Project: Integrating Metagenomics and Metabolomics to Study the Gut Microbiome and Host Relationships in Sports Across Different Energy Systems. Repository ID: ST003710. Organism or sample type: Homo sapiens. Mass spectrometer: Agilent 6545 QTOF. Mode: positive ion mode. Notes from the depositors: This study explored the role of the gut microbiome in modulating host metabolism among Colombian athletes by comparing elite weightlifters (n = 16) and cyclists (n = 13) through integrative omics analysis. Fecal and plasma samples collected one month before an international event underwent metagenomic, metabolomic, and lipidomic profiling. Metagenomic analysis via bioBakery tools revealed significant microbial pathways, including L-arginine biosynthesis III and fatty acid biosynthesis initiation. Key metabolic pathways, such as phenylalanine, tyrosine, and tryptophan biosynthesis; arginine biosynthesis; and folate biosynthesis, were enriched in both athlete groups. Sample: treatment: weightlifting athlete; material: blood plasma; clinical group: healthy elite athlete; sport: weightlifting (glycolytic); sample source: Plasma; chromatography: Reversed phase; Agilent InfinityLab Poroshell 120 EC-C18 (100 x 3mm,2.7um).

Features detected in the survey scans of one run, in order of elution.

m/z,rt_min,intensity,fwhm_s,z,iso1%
427.389,12.88,2.1e3,5,-,-
279.094,12.90,1.4e3,23,-,-
820.526,12.92,3.7e3,16,-,-
770.567,12.92,1.6e3,20,-,-
177.128,12.92,1.2e3,18,-,-
646.280,12.93,7.3e3,7,1,37
104.107,12.93,7.3e3,4,-,-
506.361,12.93,6.1e3,5,-,-
623.291,12.93,5.6e3,6,1,50
626.297,12.93,5.6e3,5,1,47
407.337,12.93,3.4e3,8,-,-
487.281,12.93,3.1e3,5,-,-
240.099,12.93,3.0e3,5,-,-
662.252,12.93,2.9e3,5,-,-
869.374,12.93,2.7e3,4,-,-
607.291,12.93,2.0e3,4,-,-
616.270,12.93,1.8e3,5,-,-
799.538,12.93,1.6e3,8,-,-
756.592,12.93,1.4e3,16,-,-
368.427,12.93,1.4e3,7,-,-
114.092,12.93,1.4e3,7,-,-
797.589,12.93,1.4e3,10,-,-
481.350,12.93,1.4e3,12,-,-
85.945,12.93,1.3e3,8,-,-
824.557,12.93,1.3e3,40,1,60
102.955,12.93,1.3e3,46,-,-
424.364,12.95,4.7e3,7,1,38
768.549,12.95,3.9e3,21,-,-
531.258,12.95,3.0e3,8,1,32
606.286,12.95,3.0e3,5,-,-
787.663,12.95,2.8e3,12,1,49
613.261,12.95,2.3e3,5,-,-
259.170,12.95,2.2e3,6,-,-
574.388,12.95,1.2e3,4,-,-
429.320,12.96,5.2e3,8,1,32
167.993,12.96,2.3e3,4,-,-
547.232,12.96,1.7e3,7,-,-
141.114,12.96,1.6e3,44,-,-
115.964,12.96,1.5e3,18,-,-
405.337,12.96,1.4e3,5,-,-
889.530,12.96,1.3e3,31,-,-
529.885,12.96,1.2e3,7,-,-
395.240,12.98,2.6e3,4,-,-
880.479,12.98,2.5e3,32,-,-
460.354,13.00,2.1e3,5,-,-
107.086,13.00,1.8e3,50,-,-
661.453,13.01,1.8e3,16,-,-
705.480,13.01,1.5e3,6,-,-
163.112,13.03,3.4e3,5,-,-
762.558,13.03,2.2e3,9,-,-
118.967,13.03,2.1e3,9,-,-
311.165,13.03,1.7e3,9,-,-
445.332,13.03,1.2e3,8,-,-
454.388,13.05,6.8e3,5,-,-
232.170,13.05,3.6e3,6,-,-
503.334,13.05,1.4e3,14,-,-
277.216,13.05,1.3e3,11,-,-
312.363,13.06,7.4e3,7,-,-
468.390,13.06,6.4e3,7,1,32
575.284,13.06,5.3e3,7,1,39
473.345,13.06,4.5e3,8,-,-
617.427,13.06,2.4e3,7,1,50
451.364,13.06,2.2e3,5,-,-
336.326,13.06,1.5e3,7,-,-
158.154,13.06,1.3e3,50,-,-
400.379,13.08,8.4e3,6,1,37
95.086,13.08,1.6e3,12,-,-
573.401,13.10,3.8e3,8,1,41
607.181,13.10,2.4e3,9,-,-
472.325,13.10,1.8e3,23,-,-
494.311,13.10,1.6e3,4,-,-
352.340,13.10,1.4e3,27,-,-
908.507,13.11,2.2e3,8,1,44
881.485,13.11,1.9e3,15,-,-
531.366,13.11,1.8e3,6,-,-
253.253,13.11,1.5e3,12,-,-
798.631,13.11,1.2e3,7,-,-
504.307,13.13,7.3e3,5,1,30
473.362,13.13,4.6e3,5,-,-
904.478,13.13,3.9e3,14,1,54
464.314,13.13,3.8e3,4,-,-
529.376,13.13,3.5e3,11,-,-
538.244,13.13,3.5e3,5,1,46
548.405,13.13,2.4e3,17,-,-
249.185,13.13,2.0e3,10,-,-
310.312,13.13,1.8e3,4,-,-
884.498,13.13,1.8e3,42,1,61
221.190,13.13,1.6e3,10,-,-
105.033,13.13,1.4e3,12,-,-
465.357,13.13,1.4e3,7,-,-
360.291,13.15,7.3e3,4,-,-
512.416,13.15,6.7e3,7,1,39
279.232,13.15,5.6e3,7,-,-
517.371,13.15,2.4e3,5,-,-
406.329,13.15,1.5e3,10,-,-
788.670,13.15,1.5e3,13,-,-
717.590,13.15,1.3e3,19,-,-
505.350,13.15,1.3e3,17,-,-
485.350,13.16,4.1e3,8,-,-
291.232,13.16,2.6e3,15,-,-
323.278,13.16,2.1e3,8,-,-
247.206,13.16,1.7e3,32,-,-
906.491,13.16,1.6e3,15,1,49
719.568,13.16,1.5e3,12,-,-
177.112,13.16,1.3e3,8,-,-
458.385,13.16,1.3e3,7,-,-
441.322,13.18,3.5e3,8,-,-
397.296,13.18,2.1e3,16,-,-
165.091,13.18,2.1e3,11,-,-
271.154,13.18,2.1e3,9,-,-
228.269,13.18,1.5e3,37,-,-
414.322,13.20,2.8e3,6,-,-
315.181,13.20,1.5e3,10,-,-
1005.689,13.20,1.3e3,4,-,-
125.000,13.21,6.8e3,6,-,-
487.280,13.21,5.7e3,8,-,-
869.373,13.21,5.4e3,7,1,49
641.451,13.21,4.7e3,4,-,-
535.356,13.21,4.4e3,5,2,56
1091.699,13.21,3.3e3,5,1,60
825.003,13.21,3.0e3,4,2,87
608.324,13.21,2.5e3,8,1,53
568.337,13.21,2.1e3,6,-,-
944.620,13.21,1.6e3,5,-,-
932.616,13.21,1.6e3,4,-,-
811.367,13.21,1.6e3,6,-,-
797.588,13.21,1.5e3,15,-,-
486.352,13.21,1.4e3,9,-,-
567.342,13.21,1.3e3,6,-,-
623.292,13.23,7.1e3,7,1,56
550.830,13.23,6.9e3,4,2,78
580.292,13.23,6.6e3,7,1,51
812.513,13.23,5.8e3,5,2,131
1070.218,13.23,5.6e3,4,-,-
543.345,13.23,5.4e3,4,2,50
258.110,13.23,4.7e3,6,-,-
619.295,13.23,4.7e3,6,1,48
314.030,13.23,4.6e3,6,-,-
797.036,13.23,4.5e3,5,2,116
556.443,13.23,4.3e3,9,1,47
808.034,13.23,3.9e3,5,1,44
627.472,13.23,3.6e3,4,-,-
1067.209,13.23,2.8e3,4,-,-
805.025,13.23,2.6e3,4,1,56
1078.697,13.23,2.1e3,4,-,-
1067.711,13.23,1.8e3,4,-,-
843.488,13.23,1.7e3,5,2,137
931.612,13.23,1.6e3,4,-,-
863.973,13.23,1.6e3,4,2,109
561.821,13.23,1.3e3,4,-,-
626.297,13.25,8.8e3,7,1,39
550.388,13.25,4.8e3,6,1,32
606.287,13.25,4.2e3,8,1,54
592.348,13.25,2.9e3,8,1,43
823.502,13.25,1.5e3,4,-,-
680.218,13.25,1.3e3,6,-,-
798.596,13.25,1.3e3,30,-,-
566.340,13.26,2.8e3,7,-,-
613.262,13.26,1.9e3,9,-,-
669.431,13.26,1.9e3,8,1,63
488.284,13.26,1.6e3,7,-,-
799.538,13.26,1.6e3,17,-,-
503.256,13.26,1.5e3,5,-,-
925.293,13.26,1.4e3,5,-,-
600.469,13.28,5.7e3,10,-,-
820.527,13.28,4.8e3,49,-,-
662.254,13.28,2.8e3,6,-,-
680.428,13.28,2.5e3,7,-,-
616.267,13.28,2.3e3,8,-,-
681.431,13.28,2.2e3,7,2,67
891.354,13.28,1.9e3,8,-,-
719.574,13.28,1.3e3,33,-,-
543.430,13.28,1.3e3,23,-,-
796.585,13.29,2.8e3,18,-,-
788.661,13.29,1.7e3,9,-,-
502.329,13.29,1.2e3,7,-,-
644.495,13.31,5.9e3,7,1,26
149.059,13.31,1.6e3,45,-,-
690.564,13.33,1.5e3,21,-,-
724.449,13.33,1.4e3,8,-,-
281.051,13.34,2.5e3,4,-,-
486.379,13.36,2.5e3,5,1,47
117.935,13.36,1.8e3,14,-,-
352.321,13.36,1.3e3,11,-,-
601.473,13.38,2.6e3,15,-,-
461.324,13.38,2.1e3,5,-,-
299.260,13.38,2.1e3,10,-,-
513.419,13.38,1.6e3,15,-,-
689.525,13.38,1.4e3,8,-,-
285.243,13.39,3.8e3,4,-,-
653.431,13.39,1.3e3,14,-,-
520.339,13.39,1.3e3,21,-,-
336.327,13.41,6.5e3,5,-,-
282.279,13.41,3.5e3,7,-,-
529.352,13.41,3.4e3,4,-,-
376.319,13.41,3.2e3,5,-,-
105.034,13.41,1.8e3,43,-,-
74.938,13.41,1.5e3,26,-,-
249.185,13.41,1.3e3,12,-,-
383.205,13.43,2.3e3,44,-,-
